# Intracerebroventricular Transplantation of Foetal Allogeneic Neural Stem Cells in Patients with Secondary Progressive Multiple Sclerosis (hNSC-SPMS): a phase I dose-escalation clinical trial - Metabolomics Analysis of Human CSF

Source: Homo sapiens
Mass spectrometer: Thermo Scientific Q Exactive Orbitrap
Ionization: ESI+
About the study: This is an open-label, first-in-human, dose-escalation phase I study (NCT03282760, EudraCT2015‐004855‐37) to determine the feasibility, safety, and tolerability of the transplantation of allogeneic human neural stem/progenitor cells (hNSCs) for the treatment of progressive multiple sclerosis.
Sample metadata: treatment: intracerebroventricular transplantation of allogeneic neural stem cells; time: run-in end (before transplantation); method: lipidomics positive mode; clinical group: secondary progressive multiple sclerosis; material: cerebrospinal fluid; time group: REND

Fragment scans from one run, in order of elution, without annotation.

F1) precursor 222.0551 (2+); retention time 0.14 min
mz = [60.5274, 65.4627, 65.9913, 70.1127, 85.5657, 89.1916, 96.1430, 98.9759, 116.9862, 134.9966, 153.0073, 158.0124, 176.0224, 179.3027, 191.0474, 226.0140, 235.0492]
intensity = [7, 8, 8, 9, 9, 9, 9, 78, 100, 95, 25, 54, 21, 11, 10, 9, 10]

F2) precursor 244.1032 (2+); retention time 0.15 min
mz = [50.7837, 58.4253, 60.2794, 66.6845, 72.7246, 83.0579, 84.9394, 94.2283, 101.0089, 119.0192, 124.0250, 128.8469, 137.0295, 142.0349, 160.0454, 161.0414, 161.0658, 179.0533, 179.0763, 184.0816, 202.0925, 203.1140]
intensity = [2, 2, 2, 2, 3, 2, 2, 3, 7, 100, 4, 2, 67, 66, 26, 8, 90, 4, 82, 6, 3, 3]

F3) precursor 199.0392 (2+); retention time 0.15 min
mz = [50.8557, 52.2207, 56.0174, 57.5638, 61.7500, 62.7218, 94.6237, 103.5664, 116.9724, 116.9867, 134.9965, 139.9691, 153.8983, 161.2923, 175.9856, 207.8073]
intensity = [12, 14, 14, 14, 15, 15, 16, 18, 42, 42, 42, 18, 19, 16, 100, 19]

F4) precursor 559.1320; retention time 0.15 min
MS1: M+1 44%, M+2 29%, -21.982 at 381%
mz = [77.8822, 95.9923, 375.9970, 489.4682]
intensity = [100, 81, 97, 94]

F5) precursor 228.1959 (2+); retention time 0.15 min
mz = [58.8152, 61.5124, 88.8928, 120.1466, 123.8982, 129.5952, 129.7825, 191.3316, 249.9216]
intensity = [89, 82, 72, 85, 99, 86, 93, 99, 100]

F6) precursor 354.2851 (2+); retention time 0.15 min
mz = [56.5936, 58.7587, 80.7648, 103.0757, 106.5278, 110.4860, 135.6568, 155.6223, 201.8537, 338.1369]
intensity = [37, 44, 39, 100, 42, 37, 44, 45, 54, 49]

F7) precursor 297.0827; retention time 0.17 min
mz = [62.9826, 80.9487, 82.9456, 96.9223, 104.9927, 119.0646, 132.9875, 162.9977, 181.0083, 269.2747, 281.0519, 283.0302]
intensity = [28, 64, 44, 32, 31, 26, 75, 47, 67, 25, 34, 100]

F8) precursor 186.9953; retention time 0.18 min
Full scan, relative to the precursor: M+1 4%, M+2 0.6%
mz = [104.9927]
intensity = [100]

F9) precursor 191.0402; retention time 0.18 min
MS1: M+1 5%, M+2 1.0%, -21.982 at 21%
mz = [62.9826, 173.0297, 191.0402]
intensity = [2, 15, 100]

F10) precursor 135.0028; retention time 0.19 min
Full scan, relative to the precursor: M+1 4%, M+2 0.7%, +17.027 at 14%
mz = [62.9826, 104.9928, 107.1280, 109.0994, 109.8919, 135.0029]
intensity = [29, 6, 3, 3, 3, 100]

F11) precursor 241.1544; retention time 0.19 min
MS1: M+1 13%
mz = [61.9245, 62.9827, 63.9133, 80.9484, 82.9455, 98.9193, 100.9175, 125.1087, 164.9201, 190.2245, 190.9213, 207.2474, 216.8417, 225.0427, 241.1544]
intensity = [2, 21, 2, 5, 11, 9, 3, 2, 3, 2, 2, 2, 2, 7, 100]

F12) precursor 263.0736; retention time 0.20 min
mz = [62.0821, 62.9826, 80.9486, 82.9456, 96.9223, 98.9194, 99.0417, 104.8482, 104.9929, 120.9665, 122.9464, 203.0526, 251.8206, 263.0732]
intensity = [2, 46, 17, 23, 3, 100, 2, 2, 13, 4, 3, 36, 2, 31]

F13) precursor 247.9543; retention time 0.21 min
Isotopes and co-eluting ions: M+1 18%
mz = [62.9818, 66.9591, 82.9456, 93.8789, 104.9928, 105.9961, 188.9956, 207.1095]
intensity = [3, 3, 100, 3, 37, 34, 3, 5]

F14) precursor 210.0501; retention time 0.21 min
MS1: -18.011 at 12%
mz = [53.9635, 61.9788, 90.9169, 143.8947, 210.0503]
intensity = [6, 6, 6, 7, 100]

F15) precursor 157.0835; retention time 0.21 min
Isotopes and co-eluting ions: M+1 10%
mz = [62.9825, 80.9486, 96.9224, 114.0917, 157.0836]
intensity = [49, 6, 12, 6, 100]

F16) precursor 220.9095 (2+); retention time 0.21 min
mz = [80.9485, 104.9927, 138.9066]
intensity = [100, 8, 2]

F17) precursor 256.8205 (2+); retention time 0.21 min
mz = [80.9485, 82.9456, 138.9066, 140.9035, 174.9954, 198.8625]
intensity = [100, 34, 6, 6, 1, 2]

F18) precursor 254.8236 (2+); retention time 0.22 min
mz = [80.9485, 104.9927, 138.9065, 196.8648]
intensity = [100, 4, 9, 2]

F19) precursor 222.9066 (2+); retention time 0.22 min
mz = [80.9485, 82.9456, 104.9927, 140.9035, 164.9203, 225.0430]
intensity = [100, 96, 21, 3, 3, 9]

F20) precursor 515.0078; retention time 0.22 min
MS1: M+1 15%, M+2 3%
mz = [80.9485, 82.9456, 104.9927, 128.9536, 138.9069, 186.9953, 198.8621, 220.9084, 222.9073, 268.9981, 292.9585]
intensity = [6, 2, 87, 23, 2, 100, 1, 1, 2, 43, 2]

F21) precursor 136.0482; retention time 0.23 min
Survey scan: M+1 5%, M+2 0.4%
mz = [65.9521, 91.0542, 136.0481]
intensity = [1, 1, 100]

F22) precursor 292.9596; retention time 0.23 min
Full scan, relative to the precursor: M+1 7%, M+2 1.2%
mz = [62.9825, 128.9536]
intensity = [1, 100]

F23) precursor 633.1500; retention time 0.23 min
mz = [68.8904, 80.9484, 82.9455, 96.9221, 104.9927, 128.9536, 163.9754, 186.9952, 222.9080, 244.9542, 246.9508, 268.9988, 292.9594, 387.4315, 591.3328, 633.1490]
intensity = [10, 55, 41, 12, 100, 97, 10, 95, 16, 100, 96, 70, 20, 10, 12, 34]

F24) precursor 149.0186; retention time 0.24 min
mz = [59.8677, 60.2243, 62.9826, 109.6398, 114.2399, 135.3892, 149.0186]
intensity = [4, 5, 100, 5, 5, 5, 22]

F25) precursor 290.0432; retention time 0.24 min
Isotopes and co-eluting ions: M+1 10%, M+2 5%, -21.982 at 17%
mz = [52.9966, 148.0639, 150.0147, 290.0428]
intensity = [37, 44, 53, 100]

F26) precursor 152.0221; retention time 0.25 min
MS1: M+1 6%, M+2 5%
mz = [62.5434, 63.6168, 77.5764, 102.3178, 126.8012]
intensity = [78, 78, 87, 96, 100]

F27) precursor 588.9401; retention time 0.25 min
mz = [52.9630, 62.9826, 80.9489, 82.9457, 96.9223, 104.9926, 128.9534, 135.0030, 144.9270, 185.0548, 262.0205, 512.2126]
intensity = [32, 27, 43, 45, 71, 100, 77, 49, 35, 27, 34, 39]

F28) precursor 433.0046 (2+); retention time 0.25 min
mz = [80.9485, 82.9455, 104.9927, 128.9537, 138.9064, 140.9035, 186.9953, 196.8652, 198.8616, 200.8596, 256.8215, 268.9992]
intensity = [28, 11, 100, 11, 3, 3, 63, 2, 6, 2, 2, 5]

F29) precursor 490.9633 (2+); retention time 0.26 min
mz = [80.9485, 82.9455, 104.9927, 128.9537, 138.9063, 140.9034, 142.9004, 150.9763, 160.8490, 162.9508, 186.9953, 196.8650, 198.8621, 200.8582, 244.9538, 254.8232, 256.8207, 258.8170, 264.5886, 268.9136, 268.9980, 476.5418]
intensity = [97, 18, 100, 20, 10, 6, 1, 2, 2, 6, 69, 11, 13, 3, 39, 3, 11, 3, 1, 2, 23, 2]

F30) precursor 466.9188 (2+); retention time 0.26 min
mz = [52.9699, 53.3334, 69.6145, 74.0647, 76.2622, 77.2203, 80.9485, 100.1250, 100.1980, 100.2397, 104.6978, 104.9927, 110.8801, 128.9535, 129.5487, 162.9512, 177.0937, 186.9954, 220.9094, 244.9540, 264.7692, 268.9980]
intensity = [1, 2, 1, 1, 1, 1, 98, 1, 2, 2, 1, 100, 2, 18, 2, 13, 2, 42, 6, 58, 2, 7]
